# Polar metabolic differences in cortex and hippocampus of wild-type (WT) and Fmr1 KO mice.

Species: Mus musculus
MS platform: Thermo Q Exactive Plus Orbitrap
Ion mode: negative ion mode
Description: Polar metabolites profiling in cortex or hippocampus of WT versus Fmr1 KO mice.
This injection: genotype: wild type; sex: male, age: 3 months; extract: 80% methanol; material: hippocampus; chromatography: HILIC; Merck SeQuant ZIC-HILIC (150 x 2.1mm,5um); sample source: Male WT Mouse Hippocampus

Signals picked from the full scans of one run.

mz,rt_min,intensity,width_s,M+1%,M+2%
146.024,9.28,9.9e4,30,-,-
261.038,9.28,9.4e4,18,-,-
448.043,9.28,9.2e4,22,-,-
115.039,9.28,8.9e4,27,-,-
90.970,9.28,8.7e4,16,-,-
143.070,9.28,8.7e4,26,-,-
323.045,9.28,5.9e4,16,-,-
155.107,9.28,5.6e4,13,-,-
143.959,9.28,5.5e4,10,-,-
91.039,9.28,5.4e4,24,-,-
461.047,9.28,1.1e5,10,-,-
317.110,9.28,5.5e4,19,-,-
295.020,9.28,4.9e4,10,-,-
344.039,9.30,5.2e5,13,11,-
398.955,9.30,2.4e5,10,11,24
205.960,9.30,2.1e5,21,-,-
380.945,9.30,1.1e5,10,-,-
621.085,9.30,9.7e4,11,-,-
481.060,9.30,8.3e4,13,-,-
363.037,9.30,7.1e4,10,-,-
268.086,9.30,7.1e4,17,-,-
251.003,9.30,6.4e4,10,-,-
295.068,9.30,5.6e4,13,-,-
110.999,9.30,5.2e4,14,-,-
461.090,9.30,5.2e4,19,-,-
303.053,9.30,1.1e5,9,-,-
445.040,9.30,6.8e4,7,-,-
280.104,9.32,3.4e5,16,14,-
103.039,9.32,3.0e5,17,-,-
123.044,9.32,2.0e5,47,-,-
177.039,9.32,1.2e5,13,-,-
331.048,9.32,1.2e5,15,-,-
671.076,9.32,9.6e4,11,32,-
382.550,9.32,9.4e4,30,-,-
203.067,9.32,9.3e4,23,-,-
340.993,9.32,7.0e4,17,-,-
628.119,9.32,5.8e4,11,-,-
77.968,9.32,5.7e4,13,-,-
495.030,9.32,5.6e4,9,-,-
107.049,9.32,5.5e4,7,-,-
476.075,9.33,2.0e5,19,16,-
258.038,9.35,3.8e5,16,9,-
85.028,9.35,3.5e5,23,-,-
169.993,9.35,1.5e5,21,-,-
101.059,9.35,1.4e5,37,-,-
317.028,9.35,1.1e5,10,-,-
80.964,9.35,9.2e4,26,-,-
113.060,9.35,7.3e4,6,-,-
164.071,9.35,7.2e4,16,-,-
515.056,9.35,6.6e4,20,-,-
159.102,9.35,6.2e4,19,-,-
102.018,9.35,5.9e4,13,-,-
369.022,9.35,5.6e4,14,-,-
464.048,9.35,1.1e5,9,-,-
166.053,9.37,1.9e5,33,-,-
360.016,9.37,1.5e5,9,-,-
119.034,9.37,7.8e4,27,-,-
160.024,9.37,7.2e4,13,-,-
242.078,9.38,1.2e5,16,-,-
345.023,9.40,4.3e5,16,-,-
243.027,9.40,3.8e5,19,-,-
109.040,9.40,3.3e5,6,-,-
172.957,9.40,1.7e5,6,-,-
154.946,9.40,1.2e5,6,-,-
82.028,9.40,1.1e5,17,-,-
91.029,9.40,1.1e5,4,-,-
472.054,9.40,9.1e4,5,-,-
157.050,9.40,7.6e4,13,-,-
170.996,9.40,6.8e4,9,-,-
108.019,9.40,6.8e4,11,-,-
367.052,9.40,6.2e4,4,-,-
294.006,9.40,6.1e4,4,-,-
161.993,9.40,5.8e4,10,-,-
112.984,9.40,5.6e4,13,-,-
310.010,9.40,5.5e4,9,-,-
303.013,9.40,6.6e4,14,-,-
361.018,9.42,6.3e5,12,11,5
517.038,9.42,2.8e5,12,-,-
190.017,9.42,2.2e5,21,-,-
377.013,9.42,1.6e5,11,16,-
171.040,9.42,1.2e5,20,-,-
96.964,9.42,8.7e4,4,-,-
276.128,9.42,7.6e4,17,-,-
365.053,9.42,5.6e4,11,-,-
223.046,9.42,5.6e4,10,-,-
326.935,9.42,5.3e4,9,-,-
88.003,9.42,4.9e4,9,-,-
421.006,9.44,2.8e5,10,10,-
379.028,9.44,2.1e5,13,-,-
229.083,9.44,1.4e5,19,-,-
421.039,9.44,1.1e5,10,-,-
917.480,9.44,9.0e4,21,-,-
248.957,9.44,8.9e4,17,-,-
191.997,9.44,5.4e4,9,-,-
488.059,9.45,2.8e5,14,-,-
260.089,9.45,1.3e5,20,-,-
425.038,9.45,7.1e4,10,-,-
643.118,9.45,6.7e4,21,-,-
429.021,9.45,5.1e4,10,-,-
98.972,9.47,2.7e5,7,-,-
695.087,9.47,6.1e4,17,-,-
407.028,9.47,7.0e4,10,-,-
409.043,9.47,5.9e4,10,-,-
391.033,9.47,5.4e4,10,-,-
275.125,9.49,6.1e5,18,-,-
165.040,9.49,1.9e5,38,-,-
388.065,9.49,1.1e5,7,-,-
314.019,9.49,7.5e4,20,-,-
116.034,9.49,6.9e4,13,-,-
188.100,9.49,6.2e4,17,-,-
463.114,9.49,6.0e4,21,-,-
371.015,9.49,5.5e4,9,-,-
364.945,9.49,5.4e4,7,-,-
577.059,9.50,1.3e5,16,28,-
259.013,9.50,1.1e5,16,-,-
257.114,9.50,9.4e4,16,16,-
269.091,9.50,9.0e4,17,-,-
240.018,9.52,5.0e5,13,8,6
138.979,9.52,1.8e5,16,-,-
231.027,9.52,1.7e5,11,-,-
228.028,9.52,1.6e5,21,-,-
217.989,9.52,1.4e5,17,-,-
459.031,9.52,1.3e5,14,20,-
141.008,9.52,1.2e5,14,-,-
136.948,9.52,1.0e5,9,-,-
300.040,9.52,5.7e4,13,-,-
257.176,9.52,5.7e4,4,-,-
154.014,9.52,5.7e4,21,-,-
152.926,9.52,5.5e4,9,-,-
279.945,9.52,5.4e4,15,-,-
489.062,9.52,5.1e4,13,-,-
379.008,9.52,4.9e4,11,-,-
267.074,9.52,1.8e5,20,11,-
145.013,9.54,5.3e5,19,-,-
253.050,9.54,3.0e5,28,9,-
327.992,9.54,1.0e5,16,-,-
276.084,9.54,8.8e4,16,-,-
170.996,9.54,7.8e4,6,-,-
127.075,9.54,7.4e4,20,-,-
213.185,9.54,7.1e4,26,-,-
280.036,9.54,6.5e4,13,-,-
349.045,9.54,1.8e5,20,17,-
298.024,9.56,5.6e5,19,13,-
260.024,9.56,3.5e5,14,-,-
259.971,9.56,1.9e5,13,-,-
288.997,9.56,1.8e5,9,-,-
357.947,9.56,1.2e5,14,-,-
297.956,9.56,1.1e5,15,-,-
377.922,9.56,9.7e4,16,-,-
686.123,9.56,9.0e4,26,-,-
285.927,9.56,7.3e4,11,-,-
241.030,9.56,7.3e4,11,-,-
396.115,9.56,5.4e4,20,-,-
684.014,9.56,5.2e4,9,-,-
463.064,9.56,5.2e4,11,-,-
523.999,9.56,5.1e4,14,-,-
173.015,9.59,3.4e5,19,-,-
233.078,9.59,2.3e5,26,-,-
770.916,9.59,1.5e5,10,-,-
715.982,9.59,1.3e5,9,-,-
476.985,9.59,1.1e5,10,-,-
542.994,9.59,8.9e4,12,-,-
314.881,9.59,5.5e4,19,-,-
227.032,9.59,5.4e4,11,-,-
335.966,9.59,4.4e5,11,-,-
672.939,9.59,3.4e5,10,11,5
574.962,9.59,2.9e5,9,14,5
239.993,9.59,1.1e5,10,-,-
367.065,9.59,8.8e4,17,-,-
618.004,9.59,7.4e4,12,-,-
237.902,9.59,5.2e4,17,-,-
96.999,9.61,3.1e5,9,-,-
177.939,9.61,2.5e5,17,-,-
118.950,9.61,1.1e5,30,-,-
201.051,9.61,1.1e5,10,-,-
240.038,9.61,7.5e4,9,-,-
243.044,9.61,6.9e4,6,-,-
455.911,9.61,6.6e4,13,-,-
455.926,9.61,5.7e4,10,-,-
404.054,9.61,1.4e5,23,-,-
382.136,9.61,5.1e4,20,-,-
96.963,9.63,3.7e5,9,-,-
78.980,9.63,2.6e5,11,-,-
111.008,9.63,2.0e5,46,-,-
177.012,9.63,1.3e5,7,-,-
140.976,9.63,1.2e5,9,-,-
195.035,9.63,1.2e5,17,-,-
555.865,9.63,1.1e5,14,-,-
221.983,9.63,7.4e4,4,-,-
342.558,9.63,4.9e4,6,-,-
359.911,9.64,7.3e4,13,-,-
433.943,9.66,6.2e5,11,3,-
457.889,9.66,3.6e5,15,10,-
157.086,9.66,1.4e5,9,-,-
135.049,9.66,1.4e5,10,-,-
175.946,9.66,1.4e5,6,-,-
307.007,9.66,1.3e5,10,-,-
316.034,9.66,8.9e4,12,-,-
500.931,9.66,8.7e4,14,-,-
480.113,9.66,7.9e4,14,-,-
